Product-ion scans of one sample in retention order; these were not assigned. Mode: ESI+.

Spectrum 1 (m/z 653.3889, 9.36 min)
81.034:5 111.041:3 115.076:6 177.120:3 204.015:3 209.068:3 214.084:3 234.832:4 259.124:3 264.270:7 278.245:5 281.260:4 289.079:4 315.175:5 337.105:44 338.108:7 356.679:3 368.053:3 375.955:4 377.275:4 418.267:3 496.834:3 519.156:3 634.593:9 634.643:5 636.612:4 651.496:6 653.386:100

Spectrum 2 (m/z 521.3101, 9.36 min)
110.033:7 115.078:8 123.039:8 125.056:7 148.067:7 167.053:6 169.040:7 172.012:7 183.066:6 199.051:8 207.031:16 223.031:10 223.072:11 224.068:9 225.044:15 227.027:8 256.019:7 271.110:7 281.048:9 285.233:7 299.065:11 300.058:14 360.035:14 406.248:8 412.371:7 419.243:7 518.393:7 521.311:100

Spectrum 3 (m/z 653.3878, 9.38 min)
109.101:4 124.076:3 126.105:3 137.108:4 157.103:4 163.154:3 181.122:3 191.133:4 199.062:4 214.081:4 227.140:3 238.076:3 248.235:3 255.123:3 271.154:3 282.081:4 283.062:3 310.156:3 336.178:3 337.106:67 338.112:12 339.113:4 343.182:4 359.171:3 616.565:3 634.579:4 651.544:3 653.387:100

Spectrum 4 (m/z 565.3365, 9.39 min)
101.059:3 109.105:3 117.057:3 122.109:3 129.078:4 161.133:4 166.027:4 183.062:6 184.071:7 197.074:4 227.099:3 229.004:3 234.194:3 264.271:16 275.135:4 281.301:7 282.283:21 283.282:10 291.162:6 299.306:4 309.321:5 310.310:7 311.321:4 327.336:9 503.333:4 519.324:6 526.501:4 565.335:100

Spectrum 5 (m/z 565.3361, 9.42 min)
85.029:8 98.068:4 105.036:7 111.120:4 123.119:7 141.053:4 142.096:4 157.090:4 197.078:6 219.212:4 223.144:5 224.140:4 227.206:4 264.268:5 265.270:4 280.291:4 281.300:7 282.285:17 283.284:6 284.290:4 310.309:19 311.323:5 331.131:5 426.221:5 545.518:5 562.452:4 563.323:5 565.335:100

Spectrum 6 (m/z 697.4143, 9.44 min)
121.088:3 131.085:5 133.066:7 133.103:5 146.979:3 153.099:3 184.111:7 187.080:3 195.099:3 207.106:4 207.143:3 229.160:3 229.213:4 237.071:3 247.142:4 271.155:4 272.158:3 281.233:3 335.206:3 348.995:4 376.292:3 411.262:4 413.274:4 447.222:4 537.306:4 601.435:3 694.291:4 697.412:100

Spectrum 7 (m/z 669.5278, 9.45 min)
111.082:5 149.052:10 166.116:5 167.054:10 175.085:5 175.140:7 192.982:6 197.081:7 210.091:5 216.259:5 225.044:7 227.046:5 253.153:6 264.267:6 267.285:7 282.289:8 287.018:6 299.064:16 337.117:5 355.082:14 356.068:5 365.122:5 384.178:5 387.243:7 419.214:8 652.609:16 667.490:7 669.529:100

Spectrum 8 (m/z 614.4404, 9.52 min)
79.065:9 81.031:23 87.042:21 99.081:33 101.097:21 108.087:79 111.082:7 115.077:28 117.092:100 137.107:13 140.117:8 157.106:12 157.122:26 166.129:35 175.132:24 185.118:8 186.128:8 195.148:18 206.141:15 215.147:22 233.178:19 234.183:11 291.216:11 447.293:20 505.339:19 506.334:8 563.364:7 611.360:8

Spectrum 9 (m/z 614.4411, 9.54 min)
81.031:17 87.043:35 99.081:42 100.087:13 108.086:66 115.074:23 117.091:100 137.107:27 157.125:31 166.129:68 175.135:73 186.125:33 195.148:11 195.805:11 215.141:11 224.171:37 233.175:32 244.158:13 255.158:11 291.223:12 331.217:15 389.251:19 447.298:33 448.296:10 505.331:16 505.361:10 563.372:23 611.371:15

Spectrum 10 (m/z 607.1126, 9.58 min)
79.064:9 81.069:5 87.044:44 99.081:34 101.096:18 108.086:62 115.075:46 116.079:5 117.091:100 137.109:20 157.123:13 175.135:51 176.134:6 177.124:7 228.210:9 233.179:16 249.131:4 251.186:4 264.272:5 271.120:4 291.218:6 367.271:5 425.313:5 447.266:5 495.262:5 604.405:9 604.561:4 605.414:11

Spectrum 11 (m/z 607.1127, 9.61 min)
75.043:4 79.065:9 87.044:25 93.069:3 97.065:4 99.081:29 101.096:11 108.086:76 115.075:33 117.091:100 118.095:12 123.082:3 133.085:7 137.107:36 157.123:12 159.128:3 166.133:4 175.134:37 227.201:9 233.178:18 234.171:7 291.218:6 349.262:3 355.067:3 447.259:5 604.409:12 604.599:4 605.411:5

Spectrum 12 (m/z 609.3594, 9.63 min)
79.066:6 81.031:8 87.044:45 88.048:5 97.065:14 99.080:26 101.095:15 108.087:100 109.107:6 115.076:26 116.080:8 117.091:99 118.095:7 137.106:25 157.103:5 157.122:15 166.128:15 175.134:57 215.174:5 233.175:17 291.219:7 309.232:12 310.309:9 389.248:8 447.285:11 563.374:5 606.490:7 609.362:73

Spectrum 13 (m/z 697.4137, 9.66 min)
81.027:3 97.029:4 112.048:3 113.059:3 114.092:3 123.086:3 135.044:3 136.126:3 145.103:5 155.036:4 155.071:4 197.078:3 209.885:3 228.128:3 291.197:4 312.340:3 360.208:3 381.147:4 399.207:4 412.260:3 415.293:3 461.331:3 463.225:3 464.222:4 649.397:3 670.782:3 695.562:5 697.414:100

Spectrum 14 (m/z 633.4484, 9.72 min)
81.032:39 87.048:12 108.086:54 111.041:11 115.077:54 117.091:100 137.109:33 149.083:12 175.133:11 177.127:14 191.106:11 212.099:12 215.140:13 233.181:22 244.095:15 264.260:12 266.291:11 313.217:11 319.189:35 367.270:13 503.328:11 505.338:23 563.394:13 614.458:12 621.447:18 631.443:22 631.490:16 633.441:22

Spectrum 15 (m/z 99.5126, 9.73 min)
79.000:12 88.005:44 93.002:4 97.009:100 98.009:14

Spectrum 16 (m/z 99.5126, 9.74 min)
79.996:5 88.005:36 89.003:16 93.000:20 97.010:100 98.007:52

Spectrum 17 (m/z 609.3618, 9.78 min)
97.101:2 102.058:2 108.087:3 137.052:2 149.059:2 159.120:4 179.110:2 185.855:2 214.085:3 217.165:2 236.237:3 250.082:2 250.306:2 264.273:3 268.267:3 271.119:2 312.893:2 313.274:2 375.161:2 477.340:2 497.238:5 553.241:2 573.418:2 590.589:6 606.414:3 607.501:3 607.606:2 609.364:100

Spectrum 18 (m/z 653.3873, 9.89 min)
83.088:4 99.083:4 108.088:5 115.075:4 117.091:17 139.036:5 175.135:4 176.132:4 203.081:4 206.961:5 227.124:6 233.184:7 251.122:4 306.325:4 315.149:5 337.108:53 338.076:4 338.112:5 367.266:5 369.218:6 438.296:5 447.296:7 505.333:6 591.596:4 621.423:4 649.772:6 650.444:5 653.389:100

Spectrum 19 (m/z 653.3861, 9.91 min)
108.087:7 117.092:19 126.064:3 137.107:3 150.103:3 175.133:5 195.100:3 201.170:3 215.146:3 227.088:4 227.858:3 233.190:3 244.169:5 252.270:3 267.120:3 271.155:3 291.216:3 309.229:3 313.193:3 337.056:3 337.106:51 338.108:12 484.364:3 505.344:4 506.342:3 607.395:3 622.960:3 653.386:100

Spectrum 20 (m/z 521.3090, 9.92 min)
91.057:5 95.084:5 97.065:8 121.103:5 123.115:7 130.087:5 139.076:5 142.970:5 155.003:6 173.088:5 183.065:6 201.991:5 209.012:6 223.059:9 225.040:7 227.031:8 229.004:6 261.190:5 267.003:13 283.112:5 299.060:18 301.059:11 318.692:6 326.965:6 337.109:5 415.040:8 475.319:6 521.310:100

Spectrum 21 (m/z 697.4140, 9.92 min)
115.081:4 123.080:4 124.012:4 129.070:4 153.130:4 155.029:4 157.123:4 160.987:4 187.153:5 189.170:4 206.018:4 227.124:4 227.173:5 228.091:4 253.145:4 273.174:4 287.114:4 295.158:6 352.218:4 359.198:4 403.186:4 407.308:6 551.283:5 690.076:4 693.438:4 694.968:4 695.514:10 697.414:100

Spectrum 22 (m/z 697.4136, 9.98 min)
80.949:3 97.096:3 122.104:3 143.083:3 173.057:3 187.016:3 190.904:12 191.901:3 211.100:3 224.102:3 239.094:3 251.087:3 253.098:3 261.141:3 284.323:3 322.113:3 356.281:3 391.230:4 401.254:4 403.023:4 411.257:3 422.281:3 463.222:5 587.037:4 651.419:3 694.981:3 695.218:4 697.413:100

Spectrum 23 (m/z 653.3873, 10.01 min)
81.037:6 87.043:10 90.977:5 99.080:16 100.083:6 102.069:5 115.074:6 137.109:7 141.044:7 154.125:7 155.076:6 157.110:9 167.133:6 175.134:7 232.168:7 251.120:5 255.158:11 337.106:68 389.256:15 445.272:5 447.310:9 448.297:6 505.334:11 506.330:8 561.360:6 621.417:6 651.438:6 653.385:100

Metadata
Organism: Homo sapiens
MS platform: maXis
Study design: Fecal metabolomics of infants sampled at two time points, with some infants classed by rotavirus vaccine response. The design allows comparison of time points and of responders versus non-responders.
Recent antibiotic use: <1 month
Clinical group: rotavirus vaccine non-responder
Extract: ethanol extraction
Material: stool
Title: CMI - UVA Fecal Metabolomics 10.11.2018
